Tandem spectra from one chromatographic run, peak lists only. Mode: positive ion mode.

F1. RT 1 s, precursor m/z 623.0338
125.9924 5
287.9431 7
289.9428 8
290.9292 5
329.9552 5
331.9560 10
351.9576 10
353.9530 7
393.9714 26
395.9652 5
413.9778 18
415.9729 14
455.9881 20
457.9836 7
475.9944 26
477.9878 46
478.9727 5
540.0066 96
541.0080 14
558.0176 31
559.0252 6
623.0346 100

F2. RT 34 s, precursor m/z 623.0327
245.9369 7
269.9362 6
274.9287 5
289.9469 8
311.9582 5
329.9585 6
331.9523 12
351.9574 10
353.9553 5
373.9542 7
393.9652 28
395.9662 8
413.9764 15
415.9717 19
455.9862 29
475.9898 22
477.9914 44
478.9678 7
540.0030 100
541.0045 12
558.0183 35
623.0357 94

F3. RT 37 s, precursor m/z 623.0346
125.9931 8
269.9381 6
289.9409 14
291.9435 8
329.9532 6
331.9562 15
351.9597 15
353.9562 6
393.9692 20
395.9691 7
413.9777 16
415.9741 19
455.9873 20
457.9797 9
475.9949 28
477.9926 47
478.9929 6
540.0073 94
541.0076 10
558.0172 32
559.0134 6
623.0337 100

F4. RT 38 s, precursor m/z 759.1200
121.0660 32
138.0944 11
140.0685 5
175.1205 3
540.0120 4
621.8770 5
622.0302 100
623.0367 14
624.0352 3

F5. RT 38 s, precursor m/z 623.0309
125.9928 7
204.9731 8
289.9446 9
311.9532 6
331.9543 14
333.9557 6
351.9594 6
353.9576 8
371.9676 6
393.9676 21
395.9700 6
413.9369 6
413.9766 15
415.9721 15
455.9856 19
475.9925 27
477.9862 27
478.9691 6
540.0038 100
541.0071 7
558.0120 28
623.0308 91

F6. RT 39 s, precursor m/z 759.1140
121.0667 40
122.0698 4
138.0931 10
140.0660 3
147.1063 2
175.1183 3
539.9902 4
621.8932 4
622.0310 100
622.9446 2
623.0314 17
624.0350 4

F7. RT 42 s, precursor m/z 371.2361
118.0872 30
119.0889 5
120.0754 6
138.0589 6
141.0643 6
147.1095 6
156.1051 6
166.0875 8
187.1055 6
194.1279 9
195.0811 17
195.1140 41
196.0693 6
196.1172 11
197.0823 5
197.1240 9
205.0639 5
226.1302 7
237.1360 7
254.1593 100
255.1610 11
256.0432 5

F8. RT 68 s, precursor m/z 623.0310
287.9475 5
289.9411 5
290.9275 5
329.9628 4
331.9489 11
333.9467 5
351.9563 12
353.9543 5
393.9695 22
395.9669 5
411.9785 5
413.9732 15
415.9710 18
455.9878 17
457.9831 6
475.9933 21
477.9889 42
478.9868 5
540.0063 95
541.0073 12
558.0165 31
623.0316 100

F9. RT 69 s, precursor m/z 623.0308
204.9750 5
289.9424 8
290.9232 4
309.9527 4
331.9529 11
351.9583 11
352.9386 4
353.9535 6
354.9397 4
373.9681 5
393.9713 24
413.9753 14
415.9678 12
455.9882 22
457.9732 6
475.9879 19
477.9880 38
540.0081 100
541.0043 9
558.0150 33
559.0233 5
623.0339 95

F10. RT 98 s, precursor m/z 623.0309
287.9503 6
289.9450 10
290.9280 10
291.9386 7
331.9518 19
333.9504 7
351.9556 9
373.9635 7
393.9699 32
413.9785 13
415.9720 17
416.9591 7
455.9865 25
457.9830 9
475.9968 33
477.9878 42
478.9892 6
540.0078 100
541.0146 13
558.0155 38
559.0179 8
623.0310 91

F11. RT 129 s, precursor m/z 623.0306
269.9375 5
287.9471 6
289.9421 9
291.9356 5
311.9473 5
331.9520 15
333.9496 5
351.9574 9
353.9519 5
373.9609 5
393.9673 22
413.9781 17
415.9720 16
455.9862 16
457.9875 6
475.9931 28
477.9888 40
478.9878 5
540.0059 100
541.0123 15
558.0170 41
623.0300 89

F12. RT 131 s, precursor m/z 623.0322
204.9772 5
269.9380 7
289.9451 9
290.9294 7
329.9596 5
331.9540 14
351.9616 10
393.9684 28
413.9781 18
414.9695 5
415.9731 16
455.9877 22
457.9837 6
475.9964 26
477.9147 5
477.9886 45
478.9814 7
540.0059 100
541.0080 12
558.0162 34
559.0205 6
623.0320 92

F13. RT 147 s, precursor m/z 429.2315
114.0691 5
142.1259 5
155.0811 5
157.0993 7
157.1343 8
169.0732 5
174.0969 5
184.0838 5
185.0885 7
187.1081 9
197.1312 5
212.1016 5
213.0855 5
214.1037 6
215.1374 100
216.1417 18
217.1149 6
225.1286 6
229.1113 6
229.1562 7
245.1156 31
246.1015 5

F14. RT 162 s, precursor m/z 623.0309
245.9364 4
269.9363 5
287.9483 6
289.9435 8
291.9391 6
331.9514 8
351.9634 11
352.9357 4
353.9572 5
393.9709 24
413.9792 13
415.9712 14
455.9889 23
457.9727 5
475.9944 22
477.9904 41
478.9783 5
540.0063 100
541.0104 11
558.0157 34
559.0300 6
623.0298 87

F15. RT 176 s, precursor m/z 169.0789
115.0384 33
115.0538 100
140.0529 30
142.0767 39
160.0829 28

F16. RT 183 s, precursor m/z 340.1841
100.0431 7
104.1096 6
105.0339 100
106.0309 20
110.0569 7
116.0704 87
120.0797 13
124.0348 7
152.0865 8
153.0303 6
163.0441 6
166.0470 7
173.1241 6
174.0866 20
175.0846 7
177.1644 13
183.1131 29
197.1307 81
199.1376 6
225.1211 19
323.1050 6
329.1160 7

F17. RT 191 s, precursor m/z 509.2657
129.1044 14
147.1156 12
175.1103 11
199.1160 11
213.1156 12
225.1304 10
229.1628 11
245.1105 33
271.1955 16
285.1269 13
320.1649 10
366.1879 12
366.2446 71
367.2461 13
384.2387 13
384.2637 16
491.1615 10
491.2599 100
492.2530 41
493.2487 12
507.2567 15
509.2692 63

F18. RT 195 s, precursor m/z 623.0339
269.9359 6
289.9409 8
329.9589 7
331.9523 13
333.9527 5
351.9549 9
352.9388 5
353.9520 7
371.9627 5
393.9708 26
413.9743 15
415.9701 13
455.9874 21
457.9796 6
475.9901 21
477.9901 44
478.9815 5
540.0054 100
541.0139 14
558.0172 34
559.0222 6
623.0323 92

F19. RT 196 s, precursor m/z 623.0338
287.9453 6
289.9402 8
291.9403 6
329.9590 7
331.9524 13
351.9583 11
352.9357 5
353.9543 6
373.9569 6
393.9713 22
413.9741 14
415.9787 14
455.9886 26
457.9799 8
475.9941 22
477.9865 49
478.9772 5
539.9031 7
540.0061 93
541.0121 12
558.0169 29
623.0288 100

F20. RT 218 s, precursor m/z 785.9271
126.0247 4
269.1620 6
272.1711 9
337.2531 9
462.2664 100
463.2696 32
464.2674 9
465.2548 2
480.2768 18
481.2765 8
482.2712 3
484.2487 7
485.2514 2
498.2806 6
499.3016 2
502.2560 6
516.2971 3
520.2724 16
521.2739 2
538.2770 31
539.2800 8
540.2869 3

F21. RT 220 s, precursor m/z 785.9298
269.1603 22
270.1681 3
272.1693 19
273.1721 5
337.2506 7
338.2498 4
462.2644 100
463.1963 4
463.2713 32
464.2690 11
480.2809 14
481.2758 4
484.2480 13
485.2432 4
498.2866 7
502.2556 6
516.2980 5
520.2631 13
521.2696 3
538.2806 30
539.2838 8
540.2806 3

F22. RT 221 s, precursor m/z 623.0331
218.1519 4
287.9474 4
289.9413 8
290.9289 4
291.9398 6
329.9572 4
331.9525 10
351.9591 7
353.9506 4
393.9709 23
395.9659 5
413.9766 15
415.9735 15
455.9882 20
457.9823 6
475.9939 26
477.9890 40
478.9920 5
540.0056 100
541.0096 12
558.0178 34
623.0308 95

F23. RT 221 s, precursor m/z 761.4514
175.1214 3
226.1558 3
229.1279 2
244.1648 63
245.1840 26
246.1551 100
247.1565 12
248.1600 7
462.2681 6

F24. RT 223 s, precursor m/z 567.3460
159.1190 17
161.1369 19
177.1254 9
184.0728 25
199.1484 11
215.1425 9
228.1410 8
229.1564 9
245.1018 8
262.1070 9
462.2615 14
500.1896 15
501.2164 11
516.1833 30
518.1794 8
520.2258 10
546.2614 18
552.2049 9
554.2565 16
555.2258 12
565.2814 18
567.3448 100

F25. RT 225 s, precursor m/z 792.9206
126.0255 4
272.1690 4
276.1583 18
337.2462 10
338.2484 5
460.2460 4
462.2649 100
463.2658 30
464.2660 11
478.2514 5
480.2730 28
481.2686 11
496.2691 7
498.2749 6
499.2927 5
500.2105 25
501.2101 8
514.2611 4
518.2238 8
519.2213 4
520.2484 4
538.2781 4

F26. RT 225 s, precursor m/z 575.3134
126.0242 1
199.1472 1
233.1418 1
234.1489 1
449.3165 2
450.2982 28
451.3026 8
452.3022 2
462.2662 1
500.2160 1
501.2234 1
518.2254 1
520.2534 1
536.2432 2
537.2525 1
538.2740 1
554.2535 4
555.2526 1
556.2549 1
572.2612 2
573.2606 2
575.3132 100

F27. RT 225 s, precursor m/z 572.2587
126.0240 6
184.0731 51
233.1420 6
337.2456 5
449.3180 11
450.3008 100
451.3033 12
462.2756 6
500.2128 6
516.1890 8
517.1807 5
518.1826 5
518.2262 6
534.2277 5
536.2318 9
552.2092 7
552.2406 6
554.2467 30
555.2508 9
556.2499 5
570.2380 20
572.2532 21

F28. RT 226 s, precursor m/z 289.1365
105.0716 57
107.0883 29
126.0215 100
143.0862 16
145.1023 23
151.1095 16
159.1183 37
160.1228 26
161.1301 32
177.1283 19
184.0137 98
185.0120 30
186.0093 16
199.9850 36
201.1690 16
202.0191 16
228.1118 16
238.0307 18
251.1741 16
253.1772 22
261.1328 25
276.0789 16

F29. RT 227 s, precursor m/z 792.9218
126.0222 5
161.1331 4
199.1489 7
208.0632 4
213.1633 2
319.2407 3
337.2492 13
338.2533 3
382.2013 7
460.2497 5
462.2660 100
463.2690 33
464.2673 10
480.2768 5
500.2152 26
501.2193 7
502.2149 3
518.2245 9
519.2287 3

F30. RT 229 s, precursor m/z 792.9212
126.0234 5
161.1323 5
199.1487 8
208.0662 5
213.1692 2
319.2400 4
337.2501 16
338.2567 3
382.1989 7
383.2098 2
460.2533 5
462.2643 100
463.2689 32
464.2690 10
480.2777 5
500.2138 27
501.2173 9
502.2123 3
518.2205 9
519.2318 3

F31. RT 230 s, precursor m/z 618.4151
103.1247 100
104.1289 6
254.9301 5
289.9443 7
290.9229 5
331.9520 15
393.9673 20
413.9752 11
415.9712 10
416.9575 5
455.9835 15
462.2680 5
475.9928 15
477.9901 35
500.2141 5
518.2218 5
540.0069 83
554.2445 10
555.2438 6
558.0135 23
572.2485 6
618.4171 8

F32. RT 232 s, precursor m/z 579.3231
451.3036 13
484.2437 7
500.2122 74
501.2139 32
502.2180 11
518.2275 66
519.2255 22
520.2579 15
534.2107 7
536.2345 57
537.2315 18
538.2703 21
539.2720 13
540.2612 12
552.2320 8
554.2491 21
555.2507 17
556.2827 11
575.3159 7
576.3177 100
577.2303 10
577.3151 67

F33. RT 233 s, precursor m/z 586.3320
103.1231 33
337.2548 6
498.1893 11
500.2141 100
501.2161 24
502.2201 10
516.2010 10
518.2249 53
519.2278 20
520.2040 7
534.1946 13
534.2248 16
536.2372 44
537.2353 16
550.1868 7
552.2271 17
554.2515 24
555.2164 6
555.2524 10
568.2201 7
570.2413 10
572.2582 9

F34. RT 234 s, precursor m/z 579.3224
140.0837 18
438.3122 14
500.2101 100
501.2227 38
516.2047 20
518.2246 84
519.2333 18
520.2368 20
520.2618 19
534.2186 48
535.2208 20
536.2344 59
537.2389 30
538.2448 20
552.2258 42
554.2481 44
556.2435 14
556.2809 26
563.3345 15
570.2377 23
576.3206 23
577.3204 24

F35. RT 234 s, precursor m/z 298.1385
105.0740 6
119.0867 4
145.1022 6
147.1176 5
159.1182 9
163.9689 10
171.1164 4
173.1334 5
181.9810 22
199.1452 5
199.9904 100
201.9895 7
211.1446 4
213.1602 8
218.0016 44
223.0081 5
254.0031 4
260.1179 4
267.1716 3
269.1214 8
272.9787 4
278.1268 5

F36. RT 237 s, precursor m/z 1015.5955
126.0230 3
208.0642 2
319.2402 3
337.2523 18
338.2546 4
355.2603 2
462.2661 100
463.2686 30
464.2769 23
465.2817 5
478.2632 4
480.2753 68
481.2798 19
482.2808 8
496.2676 3
498.2842 24
499.2900 8
500.2965 3
516.2969 9
517.2975 3

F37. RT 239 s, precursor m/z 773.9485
126.0232 5
147.1178 3
260.1953 21
274.1868 100
275.1896 18
337.2483 10
339.2600 3
462.2666 46
463.2685 13
464.2791 67
465.2862 17
466.2802 7
478.2654 5
480.2763 56
481.2806 19
482.2884 12
483.2920 4
498.2883 18
499.2877 6
500.2194 4
516.3038 4
536.2345 3

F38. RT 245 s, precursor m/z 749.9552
201.1633 2
339.2679 3
464.2808 100
465.2849 31
466.2832 9
482.2927 13
483.2943 4
500.3032 2

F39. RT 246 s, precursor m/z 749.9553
339.2673 4
464.2811 100
465.2841 29
466.2827 9
482.2912 12
483.2950 4

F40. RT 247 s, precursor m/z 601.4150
100.0786 3
103.1251 8
112.1103 3
129.1399 14
130.1304 2
147.1128 3
175.1525 3
203.2231 100
204.2267 14
208.0650 5
215.1789 3
288.1255 2
302.1380 4
321.2631 3
339.2692 7
464.2826 50
465.2864 17
466.2505 3
466.2843 8
482.2907 2

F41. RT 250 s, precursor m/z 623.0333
245.9336 5
287.9465 4
289.9475 7
290.9238 4
291.9385 6
329.9565 4
331.9499 10
351.9617 8
353.9601 5
393.9673 19
413.9764 16
415.9722 18
455.9873 19
457.9860 6
475.9944 18
477.9899 36
478.9878 5
540.0049 100
541.0078 11
558.0167 33
559.0169 4
623.0309 100

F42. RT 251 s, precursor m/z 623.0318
125.9903 4
204.9774 6
287.9487 5
289.9412 7
329.9571 4
331.9496 15
333.9491 5
351.9586 12
352.9453 4
373.9645 6
393.9709 26
413.9750 17
415.9694 18
455.9894 24
457.9809 9
475.9920 28
477.9887 43
478.9830 6
540.0067 100
541.0132 12
558.0161 38
623.0316 96

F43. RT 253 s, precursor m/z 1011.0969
462.2654 6
463.2787 2
464.2820 100
465.2866 30
466.2805 9
480.2827 5
482.2920 43
483.2252 2
483.2942 13
484.2901 4
486.2766 2
498.2880 4
500.3051 15
501.3097 5
504.2694 6
516.2933 3
522.2854 54
523.2919 16
524.2877 4
999.6038 8
1000.6068 5
1001.5952 2

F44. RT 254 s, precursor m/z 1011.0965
462.2660 5
464.2822 100
465.2841 31
466.2790 9
480.2768 6
482.2918 39
483.2944 12
484.2897 3
498.2850 2
500.3008 13
501.3058 3
502.3100 2
504.2762 5
505.2677 2
522.2851 42
523.2885 16
524.2913 5
999.6092 9
1000.6159 5

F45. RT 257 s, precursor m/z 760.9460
148.0049 3
201.1672 3
215.1830 3
339.2677 5
382.1948 2
462.2578 3
464.1470 3
464.2794 100
465.2838 39
466.2816 11
467.2876 2
482.2939 18
483.2891 5
486.2615 18
487.2276 2
487.2622 6
504.2724 20
505.2733 7
522.1757 3
522.2853 47
523.2895 15
524.2853 5

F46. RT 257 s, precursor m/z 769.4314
201.1659 5
208.0661 3
215.1765 3
276.1190 2
314.1451 3
339.2681 8
340.2637 2
382.1804 3
464.1750 4
464.2820 100
465.2837 35
466.2833 8
482.2873 10
500.2949 2
502.2173 8
503.2392 2
504.2811 2
520.2236 2
522.2849 7

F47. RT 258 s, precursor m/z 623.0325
125.9907 5
289.9427 7
291.9374 6
331.9536 14
333.9487 5
351.9616 9
353.9490 6
373.9622 5
393.9700 26
395.9678 6
413.9752 16
415.9719 16
455.9865 29
457.9792 7
475.9930 26
477.9890 43
478.9844 5
500.3123 9
540.0042 100
541.0058 12
558.0154 36
623.0320 95

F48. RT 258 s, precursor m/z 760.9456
148.0058 3
201.1633 2
208.0661 3
215.1824 2
339.2670 2
382.2044 2
462.2622 2
464.2804 100
465.1950 2
465.2833 32
466.2825 9
467.2749 2
482.2932 18
483.2885 3
486.2669 26
487.2635 8
504.2769 20
505.2711 5
506.2697 3
522.2844 55
523.2878 16
524.2923 6

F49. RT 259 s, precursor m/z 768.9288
201.1600 4
208.0652 5
288.1218 2
328.1449 2
339.2694 6
464.2806 100
465.2864 30
466.2851 11
467.2635 3
482.2947 7
483.2951 5
500.3038 2
502.2293 5
520.2207 2
522.2917 5

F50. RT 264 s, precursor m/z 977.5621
126.0253 4
175.1422 3
335.2375 6
342.1725 3
353.2473 10
354.2529 4
460.2473 8
461.2605 3
462.2333 2
462.2696 4
464.1703 3
464.2826 91
465.2144 4
465.2868 27
466.2071 2
466.2736 9
478.1616 5
478.2621 100
479.2613 25
480.2633 8
482.2833 8
483.3009 4

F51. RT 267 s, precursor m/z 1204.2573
464.1601 2
464.1992 8
464.2809 100
465.2861 32
466.2822 7
467.2862 4
482.2897 76
483.2953 22
484.2805 6
500.2076 5
500.3019 36
501.3089 16
502.2972 3
981.5931 5
982.6115 3
999.4500 4
999.6104 41
1000.6119 25
1001.6110 15
1002.6080 7
1003.6201 3

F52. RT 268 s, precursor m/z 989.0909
464.1676 3
464.2811 100
465.2858 23
466.2796 11
478.1734 2
478.2612 43
479.2614 14
480.2581 5
482.2168 5
482.2887 38
483.2927 10
484.2902 3
500.3011 12
501.2915 3
981.6003 3

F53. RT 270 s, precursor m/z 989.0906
462.2603 3
464.2817 100
465.2870 33
466.2847 8
467.2547 2
478.2610 42
479.2567 13
480.2629 5
482.2888 39
483.2974 19
484.2894 4
500.3040 20
501.3148 7

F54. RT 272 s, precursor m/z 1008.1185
462.2665 3
464.1768 4
464.2813 100
465.1855 2
465.2843 30
466.2844 17
467.2866 12
468.2927 4
480.2747 3
482.2915 40
483.2922 10
484.2914 7
485.2986 4
486.2842 3
500.3008 19
501.3091 6
504.2787 6
522.2841 59
523.2900 14
524.2850 3
999.6038 10
1000.6105 6

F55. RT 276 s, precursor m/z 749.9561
339.2682 4
464.2814 100
465.2844 30
466.2829 9
482.2915 12
483.2945 4
500.3028 2

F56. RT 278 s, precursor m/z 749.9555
201.1614 2
208.0648 2
339.2664 4
464.2805 100
465.2844 32
466.2822 8
467.2835 2
482.2918 12
483.2943 4
500.3051 2

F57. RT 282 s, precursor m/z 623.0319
204.9752 4
269.9375 5
287.9477 6
289.9445 9
290.9256 5
291.9333 4
331.9542 12
351.9579 8
353.9583 6
393.9690 24
413.9785 17
415.9750 14
455.9886 24
457.9843 6
475.9928 26
477.9889 39
478.9886 6
540.0049 100
541.0111 13
558.0145 31
559.0231 4
623.0302 89

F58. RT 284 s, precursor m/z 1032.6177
339.2643 4
399.3243 4
417.3358 6
464.2822 100
465.1998 2
465.2880 27
466.2838 8
467.2753 3
482.2906 14
483.2946 5
484.2992 2
497.2967 2
500.2972 5
501.3102 3
522.2854 5
965.5189 2

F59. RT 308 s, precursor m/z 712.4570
126.0233 4
132.1023 3
175.1492 2
185.1648 3
201.1628 4
208.0651 3
212.1737 16
213.1714 2
215.1801 2
217.1437 2
231.1699 100
232.1732 12
321.2546 2
339.2706 6
438.3408 3
464.2770 12
465.2794 4
694.4477 8
695.4424 5
696.4598 2
712.4586 5

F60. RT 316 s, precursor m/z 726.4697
175.1488 4
199.1773 5
201.1645 4
208.0609 4
243.1349 7
245.1857 100
246.1891 11
247.1925 3
321.2592 3
335.2309 3
337.2385 5
339.2626 7
355.2573 3
424.3397 3
452.3485 3
464.2829 15
465.2824 6
466.2898 6
583.4600 4
708.4583 7
709.4728 3
726.4780 3

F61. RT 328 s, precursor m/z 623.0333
217.0350 9
289.9387 8
290.9264 5
291.9326 7
331.9550 21
333.9504 6
351.9612 11
352.9461 8
353.9544 8
393.9709 22
395.9586 5
413.9785 22
415.9673 15
455.9876 17
457.9847 8
475.9884 25
477.9887 36
478.9779 5
540.0049 100
541.0130 11
558.0160 34
623.0328 91

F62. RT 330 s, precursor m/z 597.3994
109.1027 14
123.1189 11
141.0186 54
149.1310 13
161.1325 19
166.0827 12
189.1614 13
191.1778 12
201.1588 13
203.1795 14
215.1802 23
217.1972 12
229.1922 13
255.2138 28
367.3322 100
368.3377 42
385.3391 19
555.2633 42
556.2576 12
573.2762 78
574.2800 41
591.2889 17

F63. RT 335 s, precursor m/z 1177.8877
339.2605 3
340.2680 2
357.1556 2
357.2757 100
358.2370 4
358.2813 32
359.2845 4
375.2885 13
376.2867 2
393.2992 2
494.3196 6
516.3076 10
785.5868 2

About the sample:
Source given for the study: animalia
Acquired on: maXis
Preparation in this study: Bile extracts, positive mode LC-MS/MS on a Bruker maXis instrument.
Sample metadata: method: positive mode LC-MS/MS, maXis; material: bile
Data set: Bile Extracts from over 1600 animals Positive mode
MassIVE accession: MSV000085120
